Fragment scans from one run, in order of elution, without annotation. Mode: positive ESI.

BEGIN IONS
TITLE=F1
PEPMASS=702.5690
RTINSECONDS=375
86.0950 77
86.1034 18
87.0438 18
124.9966 79
141.0893 38
184.0736 999
185.0721 74
185.0824 28
227.2009 22
239.1887 18
267.2538 42
306.2741 29
336.1865 18
351.1669 26
355.2264 34
367.1352 18
390.2400 24
418.2771 23
421.1916 19
431.3323 27
447.2713 18
454.5464 18
473.1479 51
478.8110 28
563.3746 22
563.4951 52
632.4501 20
639.4398 20
655.2483 18
687.2562 22
END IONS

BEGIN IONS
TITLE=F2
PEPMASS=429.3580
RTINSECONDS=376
97.0907 190
98.9855 161
149.0967 292
156.9801 192
164.1108 353
165.0929 867
165.1705 238
166.0975 284
191.1175 162
201.1292 199
205.1173 184
212.9267 292
213.0400 184
219.1272 377
219.1391 229
243.0380 169
243.1819 176
245.1798 161
284.1115 223
297.1320 215
304.2394 169
309.1271 261
311.2749 188
311.2939 492
311.3078 171
317.2427 338
322.7874 284
341.0716 215
345.2701 322
346.1505 192
350.1417 276
369.9688 176
383.3722 322
393.3034 284
401.2098 184
429.3606 999
END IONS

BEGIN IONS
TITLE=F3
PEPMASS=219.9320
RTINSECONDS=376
56.9418 81
71.9382 93
93.9647 76
95.9678 51
95.9769 192
96.8951 147
96.9572 347
96.9746 396
97.9691 999
99.9370 124
100.9554 186
117.9529 95
121.1005 162
128.9501 162
135.0906 76
137.1074 89
137.9246 143
137.9863 114
139.0468 114
140.9497 74
140.9619 89
141.0138 228
141.9494 189
141.9581 184
159.0218 86
165.0896 67
179.0405 70
179.0604 109
181.0211 71
181.0356 100
182.0007 171
201.0508 859
203.1282 62
204.0943 81
END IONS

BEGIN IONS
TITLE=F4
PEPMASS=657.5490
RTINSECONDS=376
89.0591 393
90.0526 117
125.1369 94
177.0273 117
225.0466 156
228.2050 338
261.2284 219
315.1408 104
319.2185 999
319.2313 276
339.2753 95
347.1732 225
361.2093 104
371.1653 117
375.2498 857
430.1160 100
456.0297 95
476.2747 134
487.8460 134
509.9114 100
519.1520 100
617.5230 130
636.9951 143
638.5921 411
651.7352 182
END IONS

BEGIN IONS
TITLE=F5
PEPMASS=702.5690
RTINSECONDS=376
86.0925 19
86.0998 68
87.0396 20
124.9975 46
159.1051 20
184.0728 999
185.0785 25
245.2440 16
246.2294 21
277.2173 17
282.0410 71
289.3550 42
306.2649 31
323.0318 24
329.2160 17
417.2617 16
442.3638 29
454.3668 29
491.4718 16
511.1338 25
513.5084 29
519.4443 19
561.4659 20
561.4850 23
563.5061 36
592.3909 16
599.4221 19
599.5038 33
607.4113 24
612.4211 21
617.3295 39
663.5004 19
688.6020 26
689.2291 23
END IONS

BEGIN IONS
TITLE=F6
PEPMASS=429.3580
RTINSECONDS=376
109.0987 68
121.1001 102
133.0842 76
149.0922 93
152.1170 68
164.0044 68
165.0904 999
166.0941 142
170.1154 170
205.1244 102
235.0645 96
257.0737 113
269.0650 88
274.7915 226
275.2627 215
288.1601 85
289.2096 85
303.2245 62
308.9125 76
309.1906 62
310.1694 173
311.2904 410
313.2633 62
319.3392 93
321.2085 91
349.1362 79
350.1797 65
353.1656 85
359.1996 76
385.0917 79
388.2190 82
388.2835 232
390.1161 85
412.3668 62
END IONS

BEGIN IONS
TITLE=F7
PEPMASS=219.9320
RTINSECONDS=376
95.9754 116
96.9618 256
96.9713 309
97.9701 999
99.9363 318
100.9310 117
113.9642 135
114.0338 119
114.9531 119
136.9923 103
137.9822 219
137.9935 123
138.9683 126
138.9854 111
139.0357 565
140.9567 247
141.0000 103
141.9605 167
142.0695 644
148.9925 222
160.1020 111
163.0356 101
164.8301 191
175.1418 102
177.0529 223
177.0685 111
178.1421 117
180.0186 127
183.0379 286
201.0493 589
203.1526 247
205.0949 126
208.1214 143
218.0950 207
END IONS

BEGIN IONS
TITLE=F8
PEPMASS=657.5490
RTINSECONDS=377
102.0665 144
135.1185 237
139.0356 251
188.0170 139
227.2038 432
245.2269 232
265.0722 172
275.1624 153
283.1707 177
314.2734 130
319.2263 553
323.1914 139
375.2513 999
376.2589 265
377.1721 153
394.3160 465
401.0177 177
454.1697 158
465.0177 172
477.1373 349
510.4676 139
570.4860 177
577.5275 186
585.3937 144
588.4606 130
612.1959 204
615.3639 144
617.5790 399
619.4694 262
641.3322 158
641.5244 302
END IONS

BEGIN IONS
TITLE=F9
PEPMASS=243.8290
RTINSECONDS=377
91.0529 190
118.9647 345
119.0823 630
124.0858 726
133.0980 150
135.1183 309
155.0617 167
157.0953 226
158.9882 202
161.1089 178
161.1306 184
161.1432 256
163.1501 999
172.1259 999
175.1885 202
202.1110 283
206.1283 224
206.1897 226
229.2013 238
242.2811 202
END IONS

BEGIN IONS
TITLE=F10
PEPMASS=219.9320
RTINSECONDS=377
96.9593 335
96.9723 449
97.9456 262
97.9689 999
100.9273 175
112.9648 95
136.9769 160
137.9216 160
137.9610 160
137.9836 306
138.9882 204
140.9552 335
140.9662 643
141.0063 350
141.9085 102
141.9566 496
159.0261 131
159.9492 95
163.0366 335
165.0312 108
165.0554 153
167.0003 116
177.1338 226
179.1409 262
180.0822 123
181.1196 94
182.0135 131
191.1779 314
201.0442 474
201.0902 299
203.1293 102
204.0794 197
207.0319 254
218.0868 116
218.1047 263
END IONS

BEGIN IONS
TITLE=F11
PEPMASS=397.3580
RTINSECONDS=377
67.0547 349
95.0820 412
105.0712 679
109.0667 303
121.1198 523
133.0982 414
135.1189 858
147.1179 751
150.1366 297
159.1164 365
161.1289 609
174.1301 476
175.1468 467
187.1472 281
189.1633 999
191.1815 773
203.1870 605
215.1800 281
217.1950 531
229.1931 359
243.2102 523
257.2159 583
261.2324 281
264.1464 312
285.2531 474
287.2755 312
316.3096 414
327.2024 656
340.9980 359
355.2365 421
356.1100 540
381.3524 687
382.4166 312
END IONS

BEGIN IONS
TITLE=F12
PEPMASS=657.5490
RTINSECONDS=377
105.0704 136
131.0876 151
146.0913 136
176.9646 371
177.1118 120
191.0198 209
227.2041 151
241.9547 193
273.0703 125
278.2339 125
313.2824 183
319.2231 999
337.2757 141
338.2770 120
373.1713 225
375.2493 645
375.2678 140
377.2745 162
412.2174 199
416.2339 272
429.7899 125
481.2383 136
486.3067 183
491.2474 151
571.1970 339
584.4362 120
613.3731 225
615.4053 319
615.4877 131
617.4795 219
619.4723 339
631.6137 178
639.4867 167
641.5057 178
643.5532 120
653.4562 193
END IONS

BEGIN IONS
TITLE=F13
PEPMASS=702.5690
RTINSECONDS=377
86.0964 105
87.0999 18
109.1008 23
121.0986 21
124.9990 79
163.0407 19
167.0588 14
184.0731 999
184.1177 38
185.0824 16
189.1588 30
203.1353 15
215.1777 23
229.1541 21
265.1306 18
277.2071 14
306.2762 20
307.2760 17
333.1360 26
337.2823 22
422.2695 34
461.2449 35
464.2402 19
472.9287 15
495.2875 26
520.4368 15
548.4752 15
563.4946 29
581.3763 17
601.5002 42
604.5118 14
641.5017 34
645.2181 21
655.2597 15
687.4456 23
702.5671 42
END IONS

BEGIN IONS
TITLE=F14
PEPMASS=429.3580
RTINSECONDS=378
69.0690 113
95.0820 99
133.1011 108
135.1215 106
137.0544 99
151.1403 99
165.0887 999
165.0987 883
166.0914 421
166.1036 347
168.0596 132
175.1067 127
189.0191 94
202.9813 113
203.0093 113
205.1272 455
272.0335 193
296.1701 202
305.0423 231
307.1697 99
312.2971 108
313.1112 103
319.2018 263
320.1947 315
322.9896 103
330.8015 306
333.1947 146
342.2619 99
386.2401 122
386.7711 127
392.3098 99
393.3171 99
403.2769 99
411.4522 141
415.3270 103
END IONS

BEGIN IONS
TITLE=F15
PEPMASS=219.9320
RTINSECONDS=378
77.0454 60
95.9692 53
96.9624 222
96.9724 999
97.0530 60
97.9670 45
97.9752 58
99.9355 60
105.0075 96
113.9678 43
120.0869 53
128.9573 43
133.0705 93
136.0457 66
137.9207 46
137.9674 126
137.9916 120
138.9842 86
139.0067 56
140.9644 362
141.0019 246
141.0142 176
141.9498 357
142.0668 106
193.1085 149
201.0467 664
201.1335 186
202.0513 43
203.1452 186
END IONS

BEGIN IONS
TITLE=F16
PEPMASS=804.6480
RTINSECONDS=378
86.0966 20
146.9803 47
184.0735 51
465.2466 28
502.3270 15
521.3049 19
599.5038 158
600.4979 45
600.5264 12
601.5078 15
621.4860 999
622.4906 417
623.4938 76
745.4780 578
746.4836 276
747.4866 62
804.6409 21
END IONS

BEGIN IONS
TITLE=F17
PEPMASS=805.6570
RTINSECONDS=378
146.9814 46
184.0684 28
184.0802 22
337.2763 13
423.2556 10
465.2369 19
466.2387 10
503.3309 11
507.3670 16
521.3046 33
522.3231 10
599.5021 110
600.5090 58
621.4855 999
622.4895 631
623.4928 120
745.4796 547
746.4814 357
746.6738 10
747.4785 109
END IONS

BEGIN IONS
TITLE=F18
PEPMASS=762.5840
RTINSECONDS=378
120.9661 157
164.0117 183
177.1313 18
184.0699 32
277.2216 20
279.0991 16
306.2171 16
357.0567 52
367.1348 29
395.3444 24
408.2991 21
417.7502 47
439.2158 41
498.3936 16
500.3850 16
500.4023 25
503.4937 27
598.4919 17
599.4997 250
600.5152 222
621.4836 999
621.5743 17
622.4825 578
622.5469 15
623.4982 101
624.5001 23
637.5663 22
638.4843 19
639.4981 121
662.5182 22
717.5012 16
719.4591 497
719.4952 67
720.4624 67
720.4948 99
762.5789 79
END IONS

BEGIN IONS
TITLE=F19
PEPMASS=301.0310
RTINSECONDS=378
145.0647 190
150.0955 149
167.1099 239
172.1223 239
172.8521 297
173.0815 124
174.8711 122
190.1640 107
191.1739 223
201.1679 520
212.2235 132
215.9954 106
216.8583 116
217.8853 421
218.8808 149
221.0620 999
222.8725 140
260.0712 116
261.0053 248
261.0801 149
261.1212 140
262.0881 106
263.0702 173
263.2285 140
275.0967 264
286.1952 231
286.2122 281
END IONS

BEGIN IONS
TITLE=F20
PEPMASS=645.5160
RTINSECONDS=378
86.0984 252
87.0455 282
95.0826 976
147.1233 397
157.0458 206
157.0904 252
177.1365 511
194.9981 259
213.0681 191
243.1673 221
248.0948 191
249.2307 221
305.0674 236
337.2657 275
339.3041 999
373.3029 259
407.1897 206
457.2683 290
493.1285 198
495.2625 214
512.2023 214
535.3408 313
547.3624 275
547.3956 360
571.2527 206
572.7068 183
578.5123 183
591.3793 208
591.4176 508
598.3356 191
599.5566 214
601.3688 214
605.4021 320
618.6447 351
635.1804 214
END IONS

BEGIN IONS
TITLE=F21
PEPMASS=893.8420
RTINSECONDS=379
121.0988 303
155.1066 210
242.1981 284
263.2392 200
275.1997 266
313.2662 238
315.2403 196
318.2563 275
351.2475 186
409.3464 196
441.3827 196
503.3524 302
527.5938 219
544.4838 182
595.4739 410
597.4851 325
598.4830 224
599.5014 234
599.5208 455
600.5125 363
601.5033 335
611.4728 322
612.4626 196
613.4069 256
613.4785 999
614.4996 314
615.4628 182
615.5068 340
733.4451 322
750.6056 219
779.6456 216
780.6186 186
781.7168 191
875.7010 179
875.7378 273
876.7126 368
END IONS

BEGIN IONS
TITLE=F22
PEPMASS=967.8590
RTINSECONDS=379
95.0819 214
105.0778 464
137.0688 321
159.1148 312
184.0841 526
217.1139 241
220.1405 221
261.1162 187
291.1862 419
296.1521 277
345.2442 375
353.2300 615
354.2419 196
367.2263 366
373.1611 214
433.2032 348
484.3622 259
509.3642 205
523.3558 999
568.1896 196
608.3917 321
613.3870 232
639.4915 187
645.3005 214
671.4951 187
672.4850 187
686.4693 196
687.4869 366
706.9277 464
722.3217 187
723.5186 464
737.1408 384
784.5219 294
879.6384 339
936.6827 303
950.7244 294
END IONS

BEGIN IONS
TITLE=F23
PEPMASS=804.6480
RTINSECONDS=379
146.9794 31
184.0726 45
185.0853 12
465.2423 23
521.3087 24
523.3307 12
524.3182 17
525.3369 11
599.5023 128
600.5084 52
621.4862 999
622.4885 380
623.4868 74
624.5054 11
745.4775 517
746.4852 230
747.4870 53
END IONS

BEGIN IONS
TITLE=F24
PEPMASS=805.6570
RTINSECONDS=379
93.0712 11
146.9828 64
149.1278 17
184.0714 28
465.2384 29
521.2820 25
521.3187 26
523.3154 14
524.3196 11
525.3378 12
599.4802 44
599.5037 147
600.5015 121
601.5061 26
621.4876 999
622.4898 548
623.4902 79
624.4976 25
745.4771 594
746.4851 345
747.4862 84
803.5999 10
END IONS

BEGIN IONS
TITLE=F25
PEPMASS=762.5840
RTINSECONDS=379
97.0640 33
120.9653 132
135.1164 65
145.1172 54
149.1307 24
164.0024 111
164.0134 95
164.1053 27
263.2353 30
273.1762 26
339.2816 26
377.2715 26
439.2141 42
439.2313 37
482.2741 46
483.1707 50
485.1967 25
499.1706 29
500.3859 50
525.2994 38
573.4851 24
580.4400 36
599.5018 208
599.5248 67
600.5151 197
601.5042 34
621.4855 999
622.4884 538
622.5209 156
623.4839 91
637.4893 45
655.2848 54
719.4601 637
720.4651 273
721.4677 51
724.5084 27
END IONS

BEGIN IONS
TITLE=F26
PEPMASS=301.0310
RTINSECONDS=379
102.0293 413
121.0992 241
127.8873 322
134.1019 307
143.0863 224
146.1003 327
159.0059 483
163.1583 272
165.9714 241
175.1480 413
186.9906 258
189.8656 396
191.8633 327
199.8676 276
204.1897 413
217.8624 293
217.8859 275
221.8529 241
221.8697 327
244.0716 224
247.1365 241
262.0630 362
263.0550 224
273.0461 345
273.1284 272
283.2103 862
285.0858 999
285.1849 500
END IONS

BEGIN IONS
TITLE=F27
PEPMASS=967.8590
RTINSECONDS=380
109.1063 574
184.0694 554
308.2957 247
309.2053 188
353.2147 395
356.1812 188
367.2218 208
381.1614 188
426.8499 218
487.3932 208
503.3310 227
504.3521 218
534.2574 188
572.4017 287
587.5052 287
599.4995 376
600.3900 346
631.2230 208
639.5115 336
673.8059 208
686.4770 307
687.4716 188
695.4674 208
759.4616 307
785.5608 247
790.4237 218
815.5057 218
838.1531 257
847.3743 208
851.5830 297
878.6071 999
879.6399 475
881.9871 188
890.5842 336
958.6299 593
965.6883 366
END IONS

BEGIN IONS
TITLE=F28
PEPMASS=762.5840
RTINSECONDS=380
86.1021 18
120.9671 221
135.1239 20
164.0020 22
164.0128 64
184.0775 23
353.2784 56
421.2951 17
439.2125 60
457.2402 26
458.2263 56
480.3591 21
483.2539 32
485.3683 20
498.3683 16
499.3630 51
500.2718 20
500.3920 29
507.1607 16
579.4920 53
591.5075 18
599.5090 294
600.5065 80
621.4855 999
621.5309 39
621.5817 35
622.4851 340
622.5078 116
623.4924 116
637.4635 22
674.5311 23
711.6216 25
719.4586 390
720.4672 175
720.5732 32
721.4681 32
END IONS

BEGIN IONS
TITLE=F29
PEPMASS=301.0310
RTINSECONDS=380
88.0204 228
123.1119 368
139.0008 333
139.0307 999
140.9715 491
145.0170 245
145.1086 421
166.9876 298
172.8638 421
176.0041 578
177.0830 298
181.0472 228
183.9362 806
196.8677 298
203.1813 333
216.8583 298
217.8801 797
217.8918 312
221.8540 349
222.8633 316
231.1138 263
261.1850 330
262.8962 561
263.1541 228
275.1456 260
279.0758 386
280.3224 228
END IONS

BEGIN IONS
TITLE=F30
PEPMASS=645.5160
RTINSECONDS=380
91.0488 317
133.1031 256
136.0886 376
152.9902 336
161.0439 366
177.1104 356
184.0781 257
191.1811 257
209.0147 920
217.1085 356
241.1890 277
245.1035 326
247.2079 425
253.0717 287
264.2726 505
271.0285 257
276.0915 336
307.1251 593
319.0634 237
349.9306 415
365.3147 237
447.4216 277
473.2121 247
477.1427 257
481.2063 256
517.4184 326
521.1516 336
533.3204 999
551.3126 910
591.3991 494
603.2234 287
603.4152 346
604.4178 267
605.4043 472
605.4372 867
607.3964 297
END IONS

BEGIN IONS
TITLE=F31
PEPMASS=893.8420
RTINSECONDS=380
81.0725 81
109.1072 81
115.0525 87
117.0721 131
139.1073 79
187.1471 75
249.9907 83
260.2028 365
277.2165 145
305.9848 77
313.2741 79
338.1659 99
374.3469 77
386.3649 101
485.3577 89
492.3781 77
513.2393 101
595.4711 164
596.4760 107
597.4860 283
599.4551 156
599.4812 164
599.5060 356
612.4503 79
613.4814 999
614.4540 113
614.4707 358
615.4572 131
615.5007 80
616.4667 103
616.4878 158
648.8858 103
779.6151 142
780.6285 79
830.4779 95
875.8091 95
END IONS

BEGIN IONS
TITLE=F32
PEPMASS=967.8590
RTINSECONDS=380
102.1227 237
165.0892 352
173.0808 165
184.0749 252
195.0648 309
261.2029 165
266.0463 201
289.9874 180
343.2648 216
349.2533 165
350.9246 158
353.2278 467
359.2645 180
467.3643 252
477.1783 331
492.2739 165
535.4354 302
567.3416 187
621.4672 158
639.4974 219
656.4892 181
671.4708 194
674.5093 239
684.8869 438
685.4462 374
685.4943 180
687.4764 372
744.4271 216
837.5930 237
838.6275 237
880.6354 295
917.1660 862
949.5840 280
949.6801 999
949.7291 338
965.6904 237
END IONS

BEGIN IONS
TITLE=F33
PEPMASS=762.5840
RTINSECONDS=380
120.9663 252
146.0088 17
161.1311 19
164.0077 159
165.0071 40
291.2142 24
335.1494 16
424.3171 16
439.2242 82
457.2141 16
463.3419 17
473.1744 25
498.3628 21
498.3865 27
500.3795 64
500.3984 21
511.3100 50
520.3815 33
577.3414 23
599.5046 284
600.5091 94
601.5173 66
611.4872 17
620.4848 20
621.4846 999
621.6873 20
622.4871 419
623.5009 173
639.4774 16
640.5060 40
701.5026 25
719.4177 28
719.4617 458
720.4530 312
721.4640 89
762.5770 55
END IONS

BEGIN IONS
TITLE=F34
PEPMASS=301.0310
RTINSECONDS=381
88.0197 190
91.0517 129
97.0972 138
113.8659 999
158.1030 138
159.0817 129
162.1341 146
163.8565 127
173.1353 112
175.1492 250
176.8507 121
187.1445 127
189.8604 816
201.9850 112
203.1542 120
205.0764 301
207.8822 121
211.1463 172
212.2410 181
217.8897 224
218.0669 275
218.9053 136
220.8810 233
220.9660 233
221.8789 155
239.0227 164
245.0475 129
257.1680 258
258.1858 172
269.0391 266
278.2057 224
285.2005 147
286.2262 146
END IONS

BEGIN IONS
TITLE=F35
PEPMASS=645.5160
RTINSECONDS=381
95.0869 218
133.0886 394
148.1136 169
150.1366 330
173.0869 345
177.1289 411
193.0489 282
193.0701 185
205.1948 241
207.0062 177
209.0102 451
245.0421 209
264.2696 177
297.1960 999
313.2713 363
319.2267 185
333.1355 218
337.1022 282
338.2781 209
339.2888 209
371.2092 185
422.3965 185
475.4250 201
480.2003 169
535.3314 314
551.3297 870
558.5011 435
569.3385 274
582.6555 234
605.4569 218
608.4358 306
612.3752 266
626.4838 169
628.4738 266
635.8757 644
645.5241 962
END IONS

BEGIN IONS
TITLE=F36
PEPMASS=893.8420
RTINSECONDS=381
81.0709 93
261.2267 80
275.2044 122
277.2145 332
278.2173 82
302.2568 84
337.2741 166
432.2549 80
492.3807 82
502.3273 177
519.4179 108
523.4411 130
539.4481 102
542.4517 99
595.3937 261
595.4894 162
599.4989 408
600.4932 115
600.5173 133
601.5173 121
611.4821 93
613.4458 112
613.4882 999
614.4750 186
614.4950 109
615.4603 131
615.4926 161
616.5029 119
617.4653 140
617.5195 99
642.4777 374
757.5167 82
782.6447 89
797.6401 106
824.6382 86
875.7079 320
END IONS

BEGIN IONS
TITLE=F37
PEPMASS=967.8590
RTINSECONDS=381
133.1075 232
155.0600 256
175.1315 232
191.1481 290
265.2552 372
309.0947 581
335.2172 674
351.2043 302
351.2273 244
353.2256 999
353.2395 264
457.2796 302
459.0568 360
510.2234 488
530.3528 639
545.1647 325
549.4142 348
565.3314 348
597.3478 256
618.5065 592
621.4637 279
630.4575 290
653.4714 403
658.4551 348
673.5009 756
687.4709 702
687.4910 308
689.2762 323
795.5816 314
811.6354 575
879.6321 592
880.6344 256
888.5201 290
895.8026 244
920.5372 314
952.7721 290
END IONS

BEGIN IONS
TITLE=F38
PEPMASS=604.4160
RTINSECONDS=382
67.0516 15
87.0455 159
88.0501 14
109.0920 19
121.0657 177
122.0711 23
163.0691 13
177.1276 999
178.1293 84
207.0992 333
208.1078 36
219.1365 48
263.1639 241
264.1658 99
322.1716 20
325.2695 13
339.2896 19
341.3046 14
349.1517 13
367.1408 11
460.3328 15
463.3472 11
476.2214 13
495.2630 13
516.1942 13
521.0696 15
546.1473 13
551.3369 41
552.3415 13
END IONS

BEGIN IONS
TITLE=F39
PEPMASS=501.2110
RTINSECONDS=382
171.1169 217
181.0320 251
205.1584 226
261.2187 379
281.0596 226
291.1873 758
335.2151 596
344.8429 244
348.0704 198
365.2216 271
373.1438 198
373.1664 267
374.2460 208
389.1743 262
391.0806 289
408.1924 433
415.2121 208
420.2288 514
421.1375 280
437.2788 316
441.2514 198
443.2443 405
443.2620 999
450.3648 262
483.4183 244
484.2703 208
487.3554 235
499.3596 226
499.4488 217
END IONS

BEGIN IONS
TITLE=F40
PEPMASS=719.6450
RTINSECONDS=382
109.1034 83
173.1278 89
184.0732 999
185.0749 89
219.0231 77
243.1802 285
243.2198 110
247.1997 86
257.1583 110
283.2616 263
298.2395 169
300.2919 205
337.1763 141
338.0160 77
355.2791 74
374.2138 129
381.0396 89
400.2271 239
406.1802 123
423.3717 123
475.1670 199
479.4045 77
559.3901 126
559.4659 86
573.4954 199
577.5138 370
577.5482 92
578.5198 417
596.4686 126
621.4922 270
623.4949 178
643.4597 254
END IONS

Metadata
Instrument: Xevo TQ MS
Run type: blank
Dataset: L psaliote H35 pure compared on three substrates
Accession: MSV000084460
